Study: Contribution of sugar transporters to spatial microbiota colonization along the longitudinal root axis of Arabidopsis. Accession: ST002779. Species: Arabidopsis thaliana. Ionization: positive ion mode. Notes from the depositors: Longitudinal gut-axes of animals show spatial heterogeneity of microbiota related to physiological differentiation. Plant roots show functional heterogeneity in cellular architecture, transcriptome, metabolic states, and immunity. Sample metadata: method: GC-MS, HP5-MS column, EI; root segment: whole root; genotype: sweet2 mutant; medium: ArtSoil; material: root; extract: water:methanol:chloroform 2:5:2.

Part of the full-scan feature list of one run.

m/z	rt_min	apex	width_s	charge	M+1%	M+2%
117.0	11.11	3.2e4	2	1	14	10
139.1	11.11	3.0e4	2	1	13	-
231.1	11.11	2.3e4	2	1	17	7
213.1	11.11	2.1e4	2	-	-	-
125.1	11.11	1.9e4	2	-	-	-
111.1	11.11	1.8e4	2	1	12	-
176.1	11.23	1.8e4	2	1	16	11
217.1	11.23	3.1e4	2	-	-	-
188.1	11.24	2.2e4	2	-	-	-
117.0	11.24	1.4e4	2	1	17	17
232.1	11.25	2.8e5	2	1	21	9
218.1	11.25	5.2e4	2	1	22	9
100.1	11.25	4.0e4	2	1	13	7
202.0	11.25	2.2e4	2	1	23	25
74.0	11.25	1.6e4	3	-	-	-
73.1	11.26	1.6e5	3	-	-	-
156.1	11.27	5.2e5	2	1	14	5
258.1	11.27	6.0e4	2	1	22	9
230.1	11.27	4.5e4	2	1	21	-
84.1	11.28	1.9e4	2	-	-	-
174.1	11.33	2.9e5	2	1	18	8
304.1	11.33	9.1e4	2	1	32	15
86.0	11.33	1.8e4	2	-	-	-
216.1	11.33	1.4e4	2	-	-	-
97.1	11.39	4.3e4	2	1	10	20
155.1	11.39	4.3e4	2	1	19	-
117.0	11.39	2.9e4	2	1	12	10
229.2	11.39	2.1e4	2	1	22	-
159.1	11.39	1.9e4	2	1	18	7
157.0	11.39	1.7e4	2	1	18	-
83.1	11.39	1.7e4	2	-	-	-
173.1	11.39	5.9e4	2	1	20	7
245.1	11.39	2.0e4	2	1	23	6
231.1	11.39	1.8e4	2	1	20	9
213.1	11.39	1.5e4	2	1	21	-
314.1	11.40	1.9e4	2	1	28	16
134.0	11.46	2.1e4	77	-	-	-
263.2	11.46	2.3e5	2	1	23	7
278.2	11.46	3.8e4	2	1	25	7
239.0	11.51	2.0e4	1	1	20	10
220.1	11.60	1.8e4	2	-	-	-
218.1	11.60	1.6e4	2	-	-	-
221.1	11.62	1.4e4	2	1	26	15
217.1	11.69	1.7e4	2	1	20	11
383.2	11.79	2.4e4	2	1	28	14
363.1	11.79	2.1e4	2	1	23	5
133.1	11.80	2.0e4	2	-	-	-
148.1	11.80	2.3e5	2	-	-	-
174.1	11.80	9.3e4	2	1	15	5
159.1	11.92	1.9e4	2	1	14	11
117.0	11.93	2.0e4	2	-	-	-
306.1	11.94	2.1e4	2	1	34	15
205.1	11.94	1.8e4	2	1	23	-
239.0	12.04	2.8e4	2	1	21	10
342.1	12.04	3.7e4	1	1	32	15
246.1	12.18	2.2e5	2	1	22	10
128.1	12.18	4.1e4	2	-	-	-
230.1	12.18	2.2e4	2	1	25	15
129.0	12.18	1.4e4	2	-	-	-
156.1	12.18	3.4e4	2	1	20	17
348.1	12.18	1.7e4	2	1	33	17
218.1	12.27	1.8e4	2	1	23	12
96.1	12.28	1.6e4	2	-	-	-
188.1	12.33	2.5e4	2	1	18	16
174.1	12.35	1.4e4	2	-	-	-
355.1	12.50	3.7e4	2	1	35	23
116.1	12.67	7.7e4	2	-	-	-
132.1	12.67	4.5e4	2	-	-	-
141.1	12.67	3.7e4	2	1	18	13
218.1	12.67	1.8e4	2	-	-	-
73.1	12.67	1.1e5	2	1	13	-
231.1	12.67	7.7e4	2	1	23	11
188.1	12.67	3.7e4	2	-	-	-
117.1	12.67	2.2e4	2	-	-	-
100.0	12.67	1.5e4	2	-	-	-
103.0	12.82	1.7e4	2	1	15	-
217.1	12.82	1.6e4	2	1	26	-
173.1	12.86	3.4e4	2	1	16	9
156.1	12.86	2.4e4	2	-	-	-
155.1	12.86	1.9e4	2	-	-	-
268.1	12.90	2.2e4	2	1	26	13
199.1	12.90	2.5e4	2	1	18	6
277.2	12.91	3.9e4	2	1	24	8
292.2	12.91	1.6e4	2	1	30	8
97.1	12.96	2.2e4	2	-	-	-
100.1	13.02	3.2e4	2	-	-	-
204.1	13.04	1.1e5	2	1	21	9
73.1	13.04	1.1e5	2	1	10	-
217.1	13.04	1.0e5	2	1	20	9
333.2	13.04	2.8e4	2	1	30	16
191.0	13.04	2.1e4	2	1	20	11
129.0	13.04	1.7e4	2	-	-	-
189.1	13.04	1.6e4	2	-	-	-
190.1	13.25	1.4e4	2	-	-	-
73.1	13.25	2.2e5	2	1	10	-
227.1	13.25	1.3e5	1	1	24	16
203.1	13.25	1.0e5	2	-	-	-
103.1	13.25	6.8e4	2	1	11	8
156.1	13.25	5.8e4	2	-	-	-
204.1	13.25	5.4e4	2	-	-	-
